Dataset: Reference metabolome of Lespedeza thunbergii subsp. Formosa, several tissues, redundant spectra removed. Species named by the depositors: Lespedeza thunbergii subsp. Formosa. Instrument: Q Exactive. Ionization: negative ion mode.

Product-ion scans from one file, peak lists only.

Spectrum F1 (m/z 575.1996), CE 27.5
59.0127 141
69.0334 118
71.0127 68
71.0491 213
85.0286 22
89.0235 54
96.9591 26
101.0234 36
113.0235 20
121.0287 110
134.0365 43
147.0083 22
149.0453 23
149.0965 35
167.0343 26
177.0917 73
221.0819 999
222.0853 77

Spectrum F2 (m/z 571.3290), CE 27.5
148.0524 23
149.0602 999
150.0636 46

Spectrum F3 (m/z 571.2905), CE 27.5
57.0334 27
59.0127 440
71.0127 20
263.2019 23
265.2176 20
295.2282 62
373.2602 999
374.2638 112
571.2904 38

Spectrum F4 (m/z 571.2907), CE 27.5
59.0127 408
61.9872 20
123.0808 55
171.1380 22
277.2175 76
295.2285 30
349.0736 21
373.2602 999
374.2637 108
571.2934 41

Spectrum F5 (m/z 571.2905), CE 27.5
57.0333 22
59.0126 418
185.1543 30
199.1702 34
213.1859 48
243.1968 104
373.2600 999
374.2640 113
571.2897 35

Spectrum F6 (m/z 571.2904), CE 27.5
57.0334 31
59.0126 490
71.0490 23
185.1543 34
199.1700 41
213.1860 59
243.1967 125
373.2601 999
374.2635 114
571.2915 51

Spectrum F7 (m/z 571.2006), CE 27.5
74.0237 71
96.9592 144
127.0870 182
153.0663 20
185.0929 244
229.0831 999
230.0865 49

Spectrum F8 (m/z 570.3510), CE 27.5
61.9872 999
337.1088 27

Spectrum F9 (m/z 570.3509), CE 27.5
59.0126 34
61.9872 999
217.0659 39

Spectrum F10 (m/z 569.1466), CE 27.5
59.0126 184
61.9872 454
177.0191 244
189.0189 150
217.0142 263
227.0713 183
229.0867 283
231.0664 199
239.0714 256
241.0511 193
255.0667 267
257.0824 420
269.0457 172
271.0622 243
283.0614 308
311.0567 999
551.1371 388
569.1441 220

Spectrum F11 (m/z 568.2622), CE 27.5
59.0126 33
61.9872 999
71.0127 29
508.2753 40

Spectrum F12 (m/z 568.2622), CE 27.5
59.0126 33
61.9872 999
71.0127 29
508.2753 40

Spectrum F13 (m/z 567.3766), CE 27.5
59.0126 769
61.9872 999
71.0127 259
73.0283 67
83.0129 33
85.0284 95
89.0234 118
99.0079 26
101.0235 180
113.0236 99
119.0343 35
161.0452 94
241.0135 35
242.0222 61
345.3018 60
431.0771 33
507.3542 778
508.3579 114

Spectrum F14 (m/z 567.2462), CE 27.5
59.0127 53
71.0126 38
85.0283 33
89.0232 22
93.0699 429
137.0602 999
138.0632 26
181.0503 691
182.0537 33
293.0938 22
311.1047 41

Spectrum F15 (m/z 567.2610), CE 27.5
59.0127 586
61.9872 999
71.0126 210
73.0283 76
83.0126 40
85.0285 74
89.0235 136
96.9591 74
101.0235 142
113.0238 94
161.0451 58
253.0511 44
268.0366 34
281.0462 32
369.2276 45
507.3495 66
531.2831 60
567.2526 236

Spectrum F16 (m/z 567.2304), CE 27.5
59.0126 999
71.0127 201
75.0076 72
85.0285 94
89.0234 170
99.0441 98
101.0233 109
113.0237 73
135.0292 90
173.0817 61
207.1389 117
209.1182 310
225.1495 90
227.1292 81
269.1400 569
287.1508 88
449.2040 478
567.2297 893

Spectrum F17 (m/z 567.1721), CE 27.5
59.0126 82
71.0127 68
89.0234 77
93.0336 886
94.0369 25
101.0235 42
131.0342 24
149.0450 56
169.0654 159
213.0556 999
214.0591 65

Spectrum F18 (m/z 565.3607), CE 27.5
59.0126 814
61.9872 49
71.0127 505
73.0284 148
83.0128 69
85.0284 230
89.0234 165
99.0078 57
101.0235 361
113.0236 203
119.0343 73
159.0295 49
161.0450 258
179.0559 57
313.2752 49
343.2858 294
505.3394 999
506.3425 185

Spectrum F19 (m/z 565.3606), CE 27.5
59.0127 999
61.9872 219
71.0127 558
73.0284 95
83.0127 40
85.0284 230
89.0234 371
95.0129 44
99.0080 52
101.0235 367
113.0236 213
119.0343 160
143.0343 55
161.0451 230
179.0559 133
343.2862 174
505.3396 951
506.3419 192

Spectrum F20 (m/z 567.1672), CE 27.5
59.0127 210
61.9872 189
109.0288 151
121.0289 240
211.0409 115
227.0348 136
240.0435 187
254.0221 196
255.0303 731
255.0659 133
269.0454 113
270.0542 329
281.0823 476
285.0775 550
287.0932 161
413.1082 176
445.1398 145
567.1600 999

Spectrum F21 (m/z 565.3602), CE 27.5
59.0126 999
61.9872 206
71.0127 516
73.0282 92
83.0126 49
85.0284 170
89.0234 443
99.0076 42
101.0235 363
113.0236 230
119.0341 245
143.0343 74
161.0449 237
179.0557 204
213.1862 55
343.2854 219
505.3391 602
506.3443 86

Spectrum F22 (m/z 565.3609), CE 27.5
59.0127 999
61.9872 112
71.0127 468
73.0284 93
83.0129 55
85.0284 144
87.0077 46
89.0235 313
96.9594 75
101.0235 306
113.0236 212
119.0343 127
161.0452 120
179.0556 54
343.2865 69
445.3179 46
505.3401 745
506.3420 135

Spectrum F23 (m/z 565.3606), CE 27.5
59.0126 849
69.9646 51
71.0127 467
73.0283 72
83.0128 44
85.0285 157
87.0077 36
89.0234 438
101.0234 357
113.0236 219
119.0343 219
143.0345 46
161.0451 142
179.0560 74
213.1855 53
343.2874 64
505.3396 999
506.3427 151

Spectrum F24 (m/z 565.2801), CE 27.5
59.0126 999
61.9872 616
71.0127 248
75.0077 176
85.0284 221
96.9595 612
101.0239 236
278.1103 119
293.2126 164
505.3018 148
565.2780 414

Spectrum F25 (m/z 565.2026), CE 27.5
59.0127 216
61.9871 113
71.0127 71
96.9592 68
101.0238 45
113.0236 33
163.0095 109
171.0697 41
180.0487 53
202.0328 76
204.0488 761
205.0515 55
230.0284 68
247.0550 332
271.2278 80
319.0765 999
320.0794 81
433.2811 85

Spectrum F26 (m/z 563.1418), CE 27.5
57.0334 125
59.0127 194
61.9872 47
71.0127 87
75.0076 30
85.0285 999
89.0235 34
101.0235 39
113.0236 30
129.0187 89
147.0294 293
149.0241 35
149.0603 128
164.0475 67
179.0708 66
191.0195 348
327.1249 28
503.3229 66

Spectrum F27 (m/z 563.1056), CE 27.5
57.0334 141
59.0126 149
85.0284 943
109.0286 579
129.0186 380
146.0368 237
147.0293 134
158.0368 386
159.0446 221
173.0603 232
191.0195 999
209.0300 204
266.0591 120
267.0667 386
268.0739 149
283.0980 319
327.0880 407
353.0675 221

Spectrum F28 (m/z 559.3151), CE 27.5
58.0286 58
59.0126 97
74.0237 25
93.0336 27
119.0495 83
129.1026 256
134.0604 41
155.0820 116
163.0395 50
171.1134 45
180.0662 192
187.1084 25
197.1656 55
223.1453 64
249.1610 120
293.1513 125
344.1618 33
559.3146 999

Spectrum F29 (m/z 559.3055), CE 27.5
50.9669 116
59.0127 812
61.9872 999
78.9580 171
137.0599 555
207.9868 128
279.2277 142
339.7327 120
378.1653 130
443.0267 129
452.2252 141
474.5266 130

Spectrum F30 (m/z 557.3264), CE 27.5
147.8608 847
151.8484 798
224.2612 748
482.0816 999
527.3383 868

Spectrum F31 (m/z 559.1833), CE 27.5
59.0126 398
61.9872 86
71.0127 60
85.0284 31
96.9590 32
101.0232 32
281.0459 60
282.0534 38
293.0464 163
314.0450 53
336.1011 211
337.1087 999
338.1119 100
359.2811 181
360.2846 47
499.1624 435
499.2860 91
500.1644 59

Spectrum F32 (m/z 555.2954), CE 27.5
59.0127 555
279.2340 56
357.2654 999
358.2689 108

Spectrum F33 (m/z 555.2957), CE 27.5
59.0126 116
61.9871 43
327.2556 52
357.2654 999
358.2690 107
555.2951 105

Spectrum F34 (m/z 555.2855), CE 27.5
61.9872 34
71.0127 65
78.9848 52
79.9562 91
80.9641 579
85.0284 30
94.9798 148
101.0234 27
106.9799 28
122.9751 29
125.0236 26
134.9750 42
148.9908 60
152.9857 50
164.9858 119
225.0073 152
299.0445 34
555.2852 999

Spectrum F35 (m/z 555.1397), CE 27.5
59.0127 25
78.9580 48
79.9563 26
96.9592 999
98.0238 43

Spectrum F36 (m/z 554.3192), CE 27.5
61.9872 999
71.0126 30
79.9562 31
80.9641 219
94.9798 55
148.9907 24
152.9857 26
164.9858 47
225.0074 67
255.2331 23
256.2374 20

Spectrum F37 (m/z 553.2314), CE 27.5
59.0127 338
71.0127 219
73.0284 48
85.0285 107
89.0234 116
101.0235 151
113.0235 83
135.0446 47
137.0238 96
165.0553 60
181.0504 52
195.0662 69
359.1514 114
360.1548 131
361.1598 218
376.1535 89
391.1773 396
553.2302 999

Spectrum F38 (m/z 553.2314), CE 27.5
59.0127 338
71.0127 219
73.0284 48
85.0285 107
89.0234 116
101.0235 151
113.0235 83
135.0446 47
137.0238 96
165.0553 60
181.0504 52
195.0662 69
359.1514 114
360.1548 131
361.1598 218
376.1535 89
391.1773 396
553.2302 999

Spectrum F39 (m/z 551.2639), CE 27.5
59.0126 999
61.9871 827
71.0126 394
73.0284 187
79.9564 235
85.0285 204
96.9592 964
101.0235 480
113.0234 244
273.1712 135
359.2450 447
491.2861 414
492.2960 173
501.0061 150
515.2892 161
551.2701 821

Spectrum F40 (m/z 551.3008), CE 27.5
59.0127 193
61.9872 999
96.9589 332
279.2321 155
384.7427 110
488.3434 124
500.9937 95
551.3025 296

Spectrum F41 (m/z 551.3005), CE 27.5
59.0126 315
61.9872 999
96.9592 386
114.8634 79
200.1470 72
250.7169 88
279.2300 99
431.2787 112
538.9206 78
551.3007 353

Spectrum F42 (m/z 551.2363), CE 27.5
59.0126 316
71.0127 233
72.9920 58
75.0076 175
85.0285 231
87.0078 98
89.0234 81
95.0128 56
99.0079 88
101.0236 39
113.0236 311
165.1281 148
183.1388 402
227.1289 45
249.0620 132
267.0729 392
507.2830 80
551.2354 999

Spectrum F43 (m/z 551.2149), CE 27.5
59.0127 873
71.0127 325
73.0284 58
85.0285 124
89.0234 329
101.0234 123
109.0286 96
113.0236 111
119.0341 96
241.0506 57
326.1165 59
329.2325 59
341.1399 72
344.1270 211
359.1508 487
389.2555 281
491.1935 999
492.1965 161

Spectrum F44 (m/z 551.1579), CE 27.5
59.0127 253
71.0127 184
115.0028 112
119.0495 590
134.0367 653
147.0446 212
149.0602 301
163.0396 253
193.0504 476
225.0554 94
252.0792 82
253.0874 251
254.0948 166
267.1031 164
283.0979 120
329.2346 89
389.2553 107
551.1570 999

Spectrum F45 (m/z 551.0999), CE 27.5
59.0126 84
61.9871 42
71.0128 34
96.9590 54
369.0406 27
398.0453 34
407.0558 28
421.0731 138
427.0471 62
432.0648 30
433.0728 38
449.0683 34
461.0681 65
477.0636 45
505.0580 74
521.0532 98
536.0766 115
551.0995 999

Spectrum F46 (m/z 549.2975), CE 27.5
79.9563 20
96.9591 999

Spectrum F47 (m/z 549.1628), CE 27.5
59.0126 86
61.9872 89
71.0128 88
85.0285 220
134.0367 627
147.0447 78
148.0525 124
149.0604 104
178.0269 97
191.0197 120
193.0504 329
207.0661 125
209.0304 169
241.0510 202
256.0745 161
271.0980 415
299.1297 91
549.1624 999

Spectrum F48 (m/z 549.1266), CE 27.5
57.0334 129
59.0126 169
71.0127 138
75.0077 52
85.0284 999
89.0235 83
101.0235 51
119.0494 63
129.0187 132
134.0367 87
147.0292 167
191.0195 553
209.0302 445
251.0712 78
280.0747 62
295.0980 56
357.0986 546
358.1032 63

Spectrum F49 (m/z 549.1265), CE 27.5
57.0334 93
59.0127 116
71.0127 98
85.0284 706
89.0234 72
119.0494 61
129.0186 125
134.0366 73
143.0496 61
147.0293 106
191.0194 619
209.0300 229
251.0717 103
280.0746 89
295.0980 92
357.0986 999
358.1021 113
549.1295 59

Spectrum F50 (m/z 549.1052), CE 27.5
121.0287 999
122.0321 41
165.0189 498
166.0221 21
181.0655 26
197.0606 28
549.1053 319

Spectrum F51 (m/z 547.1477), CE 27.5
59.0126 423
71.0127 121
85.0285 86
89.0234 81
96.9591 389
117.0336 61
269.0461 108
281.0459 105
282.0540 225
283.0611 108
293.0462 532
311.0569 131
323.0566 95
341.0673 115
383.0780 535
384.0822 56
457.1148 86
547.1465 999

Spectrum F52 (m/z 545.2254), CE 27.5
57.0334 163
59.0127 481
71.0127 272
73.0284 110
85.0284 114
89.0234 120
96.9592 519
99.0442 71
101.0235 271
113.0236 130
161.0451 66
177.1283 72
221.1185 59
401.1825 746
402.1860 84
443.1931 260
483.2252 67
545.2250 999

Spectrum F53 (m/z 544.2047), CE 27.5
59.0126 700
71.0127 500
74.0236 220
75.0078 104
89.0234 766
101.0235 205
108.0208 172
113.0234 131
116.0346 285
116.9276 284
117.0185 161
125.0236 169
131.0344 215
149.0448 343
149.0599 166
172.0763 999
190.0870 705
293.0883 462

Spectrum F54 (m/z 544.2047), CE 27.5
59.0127 628
71.0127 713
73.0284 158
75.0076 150
89.0234 975
101.0234 231
108.0208 196
113.0236 130
116.0346 246
117.0185 158
125.0237 245
131.0343 231
149.0450 458
149.0600 201
172.0764 999
190.0871 698
191.0560 128
293.0886 820

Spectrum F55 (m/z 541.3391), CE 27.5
59.0126 999
96.9592 25
277.2176 33

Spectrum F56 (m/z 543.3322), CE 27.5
59.0126 999
61.9871 301
71.0127 257
73.0284 68
75.0076 52
83.0128 43
85.0282 121
87.0078 43
89.0234 154
96.9591 164
99.0078 46
101.0234 133
113.0237 148
161.0452 60
483.2999 74
501.3099 54
507.3555 42
543.3318 956

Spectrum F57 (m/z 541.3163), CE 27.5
59.0126 366
61.9872 162
71.0128 111
83.0124 30
85.0283 35
89.0235 59
95.0129 25
101.0236 46
113.0234 54
121.0286 30
125.0241 24
161.0450 45
269.0451 34
349.2239 33
481.2762 38
505.3414 103
506.3452 26
541.3168 999

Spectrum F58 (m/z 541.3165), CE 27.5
59.0127 204
61.9871 49
71.0126 35
73.0285 25
85.0285 19
89.0233 20
101.0235 36
113.0234 18
161.0445 27
245.0947 21
343.2862 23
505.3391 62
541.3159 999

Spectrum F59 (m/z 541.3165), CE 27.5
59.0127 530
61.9872 131
71.0128 201
73.0284 43
85.0284 67
89.0234 104
99.0079 34
101.0236 111
113.0239 91
119.0343 31
125.0235 76
131.0708 44
161.0450 62
287.0573 41
349.2249 59
481.2713 66
505.3391 142
541.3172 999

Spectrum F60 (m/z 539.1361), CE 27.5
59.0126 69
109.0287 34
301.0516 30
386.0422 34
400.0591 36
401.0656 39
421.0710 35
438.0740 30
453.0979 49
479.2877 30
481.0928 55
493.0986 30
494.0629 38
509.0887 418
510.0910 65
524.1124 606
525.1155 91
539.1362 999

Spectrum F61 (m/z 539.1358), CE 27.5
59.0126 57
61.9872 46
123.0080 50
149.9952 30
182.0216 32
217.0027 62
280.0376 66
330.0547 47
374.9930 45
438.0740 32
466.0695 55
481.0940 122
494.0652 76
509.0887 296
510.0921 49
524.1118 208
525.1150 33
539.1360 999

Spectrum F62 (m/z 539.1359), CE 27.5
59.0127 53
217.0032 47
374.9932 41
394.0857 50
405.0764 31
421.0714 34
438.0758 30
449.0663 36
453.0988 41
478.0701 30
481.0947 59
493.0965 32
494.0624 35
509.0887 537
510.0921 105
524.1121 430
525.1163 57
539.1360 999

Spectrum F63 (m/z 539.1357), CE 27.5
59.0126 258
61.9872 65
71.0127 50
96.9594 68
101.0235 47
217.0031 71
347.2431 65
374.9942 40
453.1002 39
466.0717 42
479.2869 78
481.0942 92
494.0653 42
509.0886 356
510.0985 67
524.1125 427
525.1167 64
539.1367 999

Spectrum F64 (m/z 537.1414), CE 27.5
87.0078 58
316.0386 20
317.0457 21
319.0976 40
320.1055 60
321.1127 39
337.1088 59
346.0848 25
405.1351 999
406.1384 155
475.1403 31
537.1423 35

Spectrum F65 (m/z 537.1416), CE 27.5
87.0078 49
91.0180 37
108.0210 46
135.0080 33
152.0110 47
243.0666 281
244.0704 26
316.0397 20
317.0462 21
319.0980 37
320.1056 58
321.1115 27
337.1085 52
405.1353 999
406.1385 150
475.1413 36

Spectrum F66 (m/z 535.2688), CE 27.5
59.0127 999
61.9872 424
96.9589 297
114.0268 107
149.0602 156
186.9397 106
205.1589 118
234.1481 101
246.2310 119
263.2014 160
275.3165 110
414.4724 128

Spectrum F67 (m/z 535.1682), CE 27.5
59.0127 65
71.0127 91
85.0284 28
89.0234 83
101.0235 36
113.0237 26
125.0238 37
149.0451 48
151.0032 141
166.0268 766
167.0301 32
181.0504 999
182.0538 50
293.0887 61

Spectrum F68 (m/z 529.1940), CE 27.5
59.0126 999
61.9871 78
71.0127 179
73.0284 41
85.0285 54
89.0234 138
96.9591 302
101.0235 82
113.0235 73
125.0237 64
131.0343 47
133.0652 196
149.0453 49
233.0671 30
275.0775 37
293.0883 109
335.0989 124
529.1861 62

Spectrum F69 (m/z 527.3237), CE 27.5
59.0126 999
277.2178 32

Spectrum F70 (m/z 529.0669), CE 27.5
59.0127 20
79.9563 21
96.9592 999

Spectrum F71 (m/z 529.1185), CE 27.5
59.0126 52
69.9385 27
69.9427 14
96.9594 14
255.1030 24
311.0606 21
343.0525 14
353.0718 17
375.0571 24
389.1030 15
405.0295 17
431.1510 74
432.1556 15
435.0777 15
447.0403 48
470.0675 20
487.0647 41
529.1191 999

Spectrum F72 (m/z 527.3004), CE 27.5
59.0126 999
61.9871 311
144.8595 180
255.2334 183
273.1591 182
301.0966 179
527.2946 351

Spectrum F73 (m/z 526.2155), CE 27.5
59.0127 61
61.9872 999
71.0127 37
89.0233 30

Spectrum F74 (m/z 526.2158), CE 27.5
59.0126 20
61.9872 999
